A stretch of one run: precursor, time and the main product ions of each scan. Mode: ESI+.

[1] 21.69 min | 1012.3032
strong (>30%): 978.5333 964.2535 504.2084 503.1757 430.0852 429.1707 355.1130
medium (5-30%): 997.2691 977.7637 963.0974 948.2664 446.1243 445.2093 371.2502 356.1284 342.1219 341.1631 282.1406 281.1010
weak (<5%): 947.4329 742.2379 520.2824

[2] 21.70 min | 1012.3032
strong (>30%): 977.3344 963.1615 503.0914 429.0871 355.0732
medium (5-30%): 961.8926 519.2365 445.1244 371.1072 358.9630 341.0912 298.9955 281.0040 267.0101
weak (<5%): 996.1835 976.2731 963.9008 947.3749 908.1577 741.2934 725.2451 325.1575

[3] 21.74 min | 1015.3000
strong (>30%): 980.3915 966.3654 965.6990 504.1738 431.0959 430.0932
medium (5-30%): 964.6411 506.2139 505.2527 503.2302 432.1633 429.1519 373.0332 372.1912 358.0427 357.0198 356.1484 355.1132 341.1285 299.0990 282.1381 281.1764

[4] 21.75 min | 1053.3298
strong (>30%): 1036.9688 1035.9613 1034.8312 1017.8007 1009.8057 995.9138 995.2398 993.7689 992.8118 971.7982 965.3087 932.7094 907.0990 903.6122 860.7815 834.6638 743.1740 630.6348 504.2941
medium (5-30%): 1006.8038 920.8758 593.4222

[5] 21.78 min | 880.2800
strong (>30%): 237.0797
medium (5-30%): 311.0988 239.0765 238.0805 223.0641
weak (<5%): 313.0962 312.0991 163.0609

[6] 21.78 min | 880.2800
strong (>30%): 831.2745
medium (5-30%): 830.5571 237.0681
weak (<5%): 829.4969 609.2113 239.0780 238.0581

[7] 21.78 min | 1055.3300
strong (>30%): 1037.2126 1013.2944 997.3303 967.1143
medium (5-30%): 1038.0885 1019.7252 995.8997 981.0353 951.4380 931.7761 893.1182 892.1515 884.7334 837.9394 834.9533 832.8057 828.8292 827.4849 795.6985 542.3065 459.7287 387.3754

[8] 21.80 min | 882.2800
strong (>30%): 239.0765 238.0803 237.0797
medium (5-30%): 240.0770
weak (<5%): 313.0960 312.0981 311.0986 241.0724 223.0643 163.0607

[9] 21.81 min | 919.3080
strong (>30%): 775.5248 651.5323 146.9820
medium (5-30%): 834.6040 677.5507 669.5410 629.5485 605.9751 541.9315 457.4119 422.8497 418.0709 413.2017 310.2828 304.8446 233.0178 207.9986 172.0705 127.0216 115.0383

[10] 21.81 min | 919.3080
strong (>30%): 834.6461
medium (5-30%): 861.7344 860.7020 833.8433 830.9692 733.7186
weak (<5%): 901.8102 901.1987 859.6498 858.5187 831.7582 634.4338 309.3569

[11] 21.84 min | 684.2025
strong (>30%): 429.0894 359.0292 355.0710 341.0185 225.0436 221.0849 149.0452
medium (5-30%): 475.0045 418.9960 400.9856 299.0624 285.0102 281.0517 266.9997 239.0955 223.0640 207.0329 147.0659
weak (<5%): 489.0561 415.0374 295.1034 167.0557

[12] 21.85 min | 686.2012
strong (>30%): 431.0873 361.0265 360.0292 359.0288 357.0681 356.0710 355.0705 343.0161 342.0183 341.0179 285.0098 225.0434 221.0846 149.0450
medium (5-30%): 430.0900 429.0892 402.9826 299.0619 281.0513 239.0954 223.0792 222.0849

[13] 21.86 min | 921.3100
strong (>30%): 835.7134 736.7576 735.8222
medium (5-30%): 903.7223 877.6379 863.7665 861.6151 860.7742 858.6516 839.6564 836.7291 834.1689 832.6219 817.3851 806.5881 791.5109 737.6335 731.7203 681.8914 669.5996 634.6737 614.3446

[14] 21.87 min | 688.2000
strong (>30%): 431.0870 363.0240 362.0273 361.0268 360.0300 359.0338 358.0689 357.0685 345.0145 344.0156 343.0157 342.0185 341.0179 225.0441 223.0808 221.0846 149.0452
medium (5-30%): 433.0863 432.0859 356.0711 227.0397 222.0848

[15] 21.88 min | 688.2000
strong (>30%): 433.1290 432.1480 431.1359
medium (5-30%): 430.1484 429.1387 359.0862 358.0752 357.1121 356.1368 355.1118 345.0469 344.0338 343.1210 342.1295
weak (<5%): 655.3046 449.1626 447.2396 361.1272 341.0397 283.0933 223.1690 221.1575

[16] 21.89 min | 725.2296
strong (>30%): 682.5900 681.5463 601.6628
medium (5-30%): 716.9341 708.5533 707.6221 706.7233 666.5881 665.6879 664.6456 640.6397 627.6559 626.7637 625.5121 600.6031 595.4815 525.4071 469.4503 386.2969 381.1393 323.3524 311.2521

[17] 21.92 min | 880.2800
strong (>30%): 237.0797
medium (5-30%): 239.0762 238.0802
weak (<5%): 313.0966 311.0986 223.0644 163.0606

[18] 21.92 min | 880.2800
strong (>30%): 831.3289
medium (5-30%): 830.3325 237.0619
weak (<5%): 609.2771 239.0891 238.0785

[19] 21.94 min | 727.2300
strong (>30%): 719.3830 710.0036 708.9023 683.5685 669.6839 667.5516 597.5674 483.3855 392.3203 365.3293 364.4468 267.3218
medium (5-30%): 681.4938 668.7491 609.5431 546.4673 492.4485 488.4567 484.4546 393.2181 309.2554 239.2596

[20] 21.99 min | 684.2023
strong (>30%): 429.0891 359.0290 355.0707 341.0182 225.0434 221.0847 149.0451
medium (5-30%): 475.0049 418.9964 400.9852 299.0623 285.0100 281.0516 266.9991 239.0954 223.0641 207.0327 147.0659
weak (<5%): 489.0552 415.0378 295.1032 167.0557

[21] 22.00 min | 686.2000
strong (>30%): 431.0879 361.0262 360.0282 359.0289 357.0680 356.0712 355.0702 343.0161 342.0186 341.0179 225.0433 221.0845 149.0449
medium (5-30%): 430.0887 429.0889 402.9832 299.0618 285.0099 283.0495 281.0509 239.0951 223.0806

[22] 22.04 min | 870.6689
strong (>30%): 839.8278 685.6007 619.8613 528.3446 506.3625 465.7207 452.7069 449.1027 336.2481 300.7121 295.6863 153.1672 146.9817 114.9321 106.9188
medium (5-30%): 854.7267 653.3406 400.1769 205.1904

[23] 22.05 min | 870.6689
strong (>30%): 812.6565 685.6158
medium (5-30%): 852.5285 834.7797 811.7426 810.8794 785.7239 528.3800
weak (<5%): 835.6881 813.5052 728.6304 688.5165 687.5939 586.4006 506.4701

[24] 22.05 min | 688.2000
strong (>30%): 433.0955 432.1101 431.0972
medium (5-30%): 670.9832 669.7558 430.0838 429.1559 359.0884 358.1921 357.0736 355.2310 345.0176 343.9229 342.9963 342.2494
weak (<5%): 671.6851 653.4730 629.8417 449.2001 448.1654 361.1620 356.1099

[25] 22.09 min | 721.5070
strong (>30%): 184.0736
medium (5-30%): 674.6740 649.1400 595.6085 592.0891 536.4197 506.3649 391.0214 346.2055 343.3961 342.1876 185.0793 153.8312 117.0883
weak (<5%): 207.2106 190.2153 142.9091

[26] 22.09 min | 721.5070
strong (>30%): 721.5125 661.4467 580.4809
medium (5-30%): 704.6918 703.9166 703.2438 685.7866 663.5384 607.3015 605.3510 597.5693 591.4332 575.5306 574.5977 549.4087 533.4604 519.2558 506.5592 479.5066 478.3499 465.3700 183.9476

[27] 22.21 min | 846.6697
strong (>30%): 788.7142 705.7427
medium (5-30%): 846.6687 787.6747 786.6913 661.6729 504.3781 184.1196
weak (<5%): 828.9015 827.9378 811.8399 810.7252 803.5229 758.2072 757.5010 704.1328 684.1418 663.6011 575.7140 506.4784

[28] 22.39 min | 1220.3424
strong (>30%): 1203.8822 1186.4054 1185.3402 826.2025 807.8113 504.2405 503.0580 429.2820 355.2853
medium (5-30%): 1119.0587 1098.1146 1053.0892 833.8306 827.3436 810.7969 804.2857 789.8188 719.5796 430.1988 356.2468 341.2016 281.1213

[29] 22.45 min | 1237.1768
strong (>30%): 1219.9946 1202.1287 1188.0371 1130.1477 1113.9899
medium (5-30%): 1204.0894 1129.3693 1100.0488 1099.3058 1026.1793
weak (<5%): 1221.0746 1188.6946 1025.0750 1012.1027 832.0735

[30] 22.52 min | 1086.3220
strong (>30%): 1051.4059 1037.3489 503.0699 429.0582 355.0514
medium (5-30%): 1036.6626 1035.8949 1021.2319 799.1202 577.0787 445.0516 371.0829 341.0644 325.0686 299.0594 281.0172 266.9697
weak (<5%): 1050.6957 1034.9301 519.2214 415.0526 265.0709

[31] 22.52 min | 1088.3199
strong (>30%): 1053.3982 1039.5006 1038.8325 505.1880 503.1500 429.1541 357.1639 356.1425 355.0436
medium (5-30%): 1023.3928 801.3887 577.0502 504.2569 446.2268 445.1476 431.2084 430.2106 371.1794 341.0671 282.1682 281.0786 267.0338

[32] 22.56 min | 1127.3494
strong (>30%): 1067.9401 1040.0513 841.7324 816.8704
medium (5-30%): 1111.1550 1095.7040 1074.8450 1069.9442 1042.1864 1007.8393 981.2421 970.9431 958.6797 952.0457 864.8284 860.9329 838.9401 832.4109 817.7693 784.8119 756.1142 482.7103

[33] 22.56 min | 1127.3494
strong (>30%): 1109.9646 1108.8317 1092.0298 1067.7228 1039.0334 1016.0709 988.8250 883.6460 862.7991 768.8295
medium (5-30%): 1112.1875 1083.7823 1069.7921 1042.6614 997.4959 932.6235 844.6373 836.8657 828.4929 765.9323 642.8336 527.3338

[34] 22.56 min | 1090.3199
strong (>30%): 1055.2157 1041.2968 1040.5492 505.2274 431.1682 430.1440 357.0656 356.0587 355.0643
medium (5-30%): 1072.8733 1039.5162 959.5993 506.1471 504.5058 503.2277 432.0654 429.1281 371.2394 359.2231 358.0845 282.9275 281.0734

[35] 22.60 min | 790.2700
strong (>30%): 237.0539 184.0600
medium (5-30%): 771.7395 311.0854 239.0829 238.0705 186.0526 185.0531
weak (<5%): 665.6263 609.2466 605.6628 535.1832 385.1107 373.1461 372.0488 371.1450 357.0463 355.1060 313.1464 312.0596 223.0074 207.0703

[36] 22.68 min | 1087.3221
strong (>30%): 1071.2075 1055.1432
medium (5-30%): 1070.4960 1053.2292 1039.3948 1038.7631 966.9935 355.0953
weak (<5%): 1073.1909 1058.2023 1003.7007 879.0817 578.1546 505.1824 504.2621 503.2092 431.1280 429.2028 357.1267 356.0005 341.1071 281.0550

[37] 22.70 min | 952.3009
strong (>30%): 903.2883
medium (5-30%): 902.3531 681.2162 237.0854
weak (<5%): 607.2094 311.0967

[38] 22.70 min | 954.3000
strong (>30%): 237.0797
medium (5-30%): 239.0764 238.0803 223.0639
weak (<5%): 311.0986 207.0693 163.0609

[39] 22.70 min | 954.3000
strong (>30%): 905.3933 904.7145
medium (5-30%): 903.9095 237.1024
weak (<5%): 683.3738 609.2865 239.1217 238.1119

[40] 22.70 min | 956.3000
strong (>30%): 239.0765 238.0805 237.0796
medium (5-30%): 240.0773 223.0638
weak (<5%): 313.0958 312.0973 311.0995 241.0730 225.0592 163.0606

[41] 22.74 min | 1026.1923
strong (>30%): 729.9236 728.9256 595.9359 594.9388 221.0849 149.0451
medium (5-30%): 743.9743 669.9559 655.9041 654.9039 535.9708 534.9702 461.9507 460.9520 400.9876 299.0622 281.0514 239.0957 225.0434 222.0854 167.0555 147.0654

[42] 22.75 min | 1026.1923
strong (>30%): 994.1572
medium (5-30%): 1010.0950 906.1329
weak (<5%): 992.9107 905.1307

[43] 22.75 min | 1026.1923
strong (>30%): 728.9241 594.9377 534.9706 460.9523 221.0846 149.0451
medium (5-30%): 742.9747 668.9569 654.9050 608.9910 475.0045 400.9853 359.0291 344.9765 341.0175 326.9662 299.0618 281.0515 239.0952 225.0432 167.0556 147.0661

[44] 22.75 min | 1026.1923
strong (>30%): 993.1179
medium (5-30%): 1009.1044 905.0803
weak (<5%): 831.0921

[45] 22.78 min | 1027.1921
strong (>30%): 996.2046
medium (5-30%): 1012.0994 995.6002 908.1179 907.1801
weak (<5%): 1011.0659 922.1313 906.1831 834.1650 820.1341

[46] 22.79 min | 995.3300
strong (>30%): 907.1323
medium (5-30%): 936.7750 935.7291 905.9770 833.1334 832.5080 819.1201
weak (<5%): 951.5475 892.7169 854.8926 773.3181 698.5908 697.3096 221.1631

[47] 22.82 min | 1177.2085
strong (>30%): 1143.3212 1129.0216 1041.0493
medium (5-30%): 1161.3718 1160.7699 1145.1750 1142.5311 1071.2539 1055.1586 1054.1683 967.1286 953.1178 879.1268
weak (<5%): 1129.6991 1119.9923 1118.9854 1090.2385 1039.2109 981.3984 966.4429 685.0795 550.1214

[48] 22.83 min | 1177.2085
strong (>30%): 1160.3752 1142.2068 1128.1854 1040.2378
medium (5-30%): 1159.5411 1144.2615 1143.3944 1141.1401 1127.0598 1070.1139 1054.2596 1053.3342 1039.2854 966.2424 952.0358 832.1725
weak (<5%): 1129.0823 1119.4014 965.2540 906.3120 892.3531 758.2199

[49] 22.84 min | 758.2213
strong (>30%): 415.0378 359.0294 355.0710 341.0187 299.0625 281.0518 225.0436 221.0850 149.0453
medium (5-30%): 475.0046 429.0896 344.9773 326.9668 285.0103 266.9997 239.0955 207.0328 167.0559 147.0661
weak (<5%): 503.1086 400.9860 223.0643

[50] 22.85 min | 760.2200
strong (>30%): 417.0359 415.0373 361.0267 359.0291 357.0684 355.0707 343.0161 342.0187 341.0183 301.0595 300.0626 299.0623 283.0489 282.0519 281.0516 225.0435 221.0847 184.0737 149.0451
medium (5-30%): 416.0377 360.0300 356.0712

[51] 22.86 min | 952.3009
strong (>30%): 904.3887
medium (5-30%): 903.4623 237.0823
weak (<5%): 682.3573 238.1009

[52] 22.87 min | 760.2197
strong (>30%): 417.0349 361.0262 357.0682 343.0160 301.0593 300.0625 299.0623 283.0485 282.0520 281.0518 225.0435 223.0805 221.0845 184.0736 151.0420 149.0450
medium (5-30%): 418.0350 360.0296 359.0313 344.0161 342.0178 341.0177

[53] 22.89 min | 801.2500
strong (>30%): 184.0749
medium (5-30%): 782.7825 185.0265
weak (<5%): 783.7332 659.6532

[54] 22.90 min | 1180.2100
strong (>30%): 1145.2910 1144.5110 1131.2637 1043.1943
medium (5-30%): 1163.2196 1147.2483 1130.3280 1124.5532 1073.1714 1057.3241 1042.1147 1041.2845 969.2134 968.4362 955.2176 879.8958
weak (<5%): 1161.8364 1095.7136 1043.9531 967.2914 894.4334 793.5808

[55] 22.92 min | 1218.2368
strong (>30%): 1210.7729 1200.7184 1169.6597 1162.0737 1159.8459 1133.9745 1131.8252 1075.9005 1027.0945 1025.8024 962.7123 935.6900 911.8660 852.8727 851.6809 834.2151 833.1330 807.5223 805.6733 579.0264 391.4355 382.0462

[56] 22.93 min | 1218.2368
strong (>30%): 1209.1965 1158.7068 1130.1956 1129.5829 929.8195 915.2729 845.8997 821.8739
medium (5-30%): 1201.4365 1199.7860 1182.9393 1160.6364 1133.1473 1056.2081 1029.9421 986.0151 835.7596 825.7755 818.2874 811.7236 731.4188 531.6046

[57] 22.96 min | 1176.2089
strong (>30%): 1143.1802 1129.1071 1041.2013
medium (5-30%): 1161.2460 1145.2173 1071.1748 1055.3445 1054.4375 1040.0778 967.2654
weak (<5%): 1070.3098 966.3459 965.2715 953.4158 952.1969 951.2316 913.6638 892.0739 889.0621 879.1331 874.9268 755.7348

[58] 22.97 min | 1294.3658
strong (>30%): 1260.2804 1259.0778 429.2177
medium (5-30%): 1278.1611 1258.1514 1252.2068 1251.3361 1246.0743 1238.0385 1233.8746 1210.6901 778.8660 770.8791 691.7113 633.3585 503.2162 430.1398 371.1112 369.3552 359.2440 355.0844 341.1004

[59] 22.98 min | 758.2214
strong (>30%): 415.0375 359.0291 355.0707 341.0182 299.0622 281.0515 225.0433 221.0847 149.0451
medium (5-30%): 475.0043 429.0893 400.9859 344.9774 326.9665 285.0101 266.9994 239.0953 207.0325 167.0554 147.0659
weak (<5%): 503.1090 223.0640

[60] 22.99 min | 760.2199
strong (>30%): 417.0349 415.0369 361.0265 360.0291 359.0290 357.0677 355.0702 343.0157 341.0177 301.0592 300.0630 299.0622 283.0486 282.0522 281.0513 225.0432 221.0840 149.0448
medium (5-30%): 416.0374 342.0181 239.0952 184.0734

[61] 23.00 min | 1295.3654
strong (>30%): 1262.2764 1260.9709
medium (5-30%): 1279.0116 1252.7972 1240.0673 1238.3601 1236.9630 1200.3853 1174.5370 1135.8527 1113.0696 904.3605 836.7726 825.4863 505.1805 504.3217 447.0188 431.2404 430.1508 429.2432 357.2024 356.1758

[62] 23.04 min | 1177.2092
strong (>30%): 1160.2755 1144.4167 1142.3320 1128.1986 1040.1969
medium (5-30%): 1159.4547 1143.6029 1141.3621 1119.0474 1070.3153 1069.7086 1054.3711 1040.8646 1039.5049 966.2856 952.2263 810.8149
weak (<5%): 1128.9756 1096.1287 1092.1343 1089.2683 859.6491

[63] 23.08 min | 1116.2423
strong (>30%): 1100.2550 1068.0553 1010.1216 994.1753
medium (5-30%): 1099.3013 1084.2537 1082.2971 1029.0920 1009.0728 993.1292 980.2289 979.4907 906.1481 905.1551 892.0435 818.1694
weak (<5%): 1081.5701 954.8747 920.5914 835.8733 831.2112 630.7453

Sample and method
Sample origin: Homo sapiens
Mass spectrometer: LTQ Orbitrap Velos
Time: 24 h
Extract: chloroform/methanol lipid phase (MPLEx)
Material: hepatocarcinoma cell line cells
Method: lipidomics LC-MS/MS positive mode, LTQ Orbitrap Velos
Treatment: Ebola virus infection
Title: Hepatocarcinoma cell line Lipidome response to Ebola (GNPS)
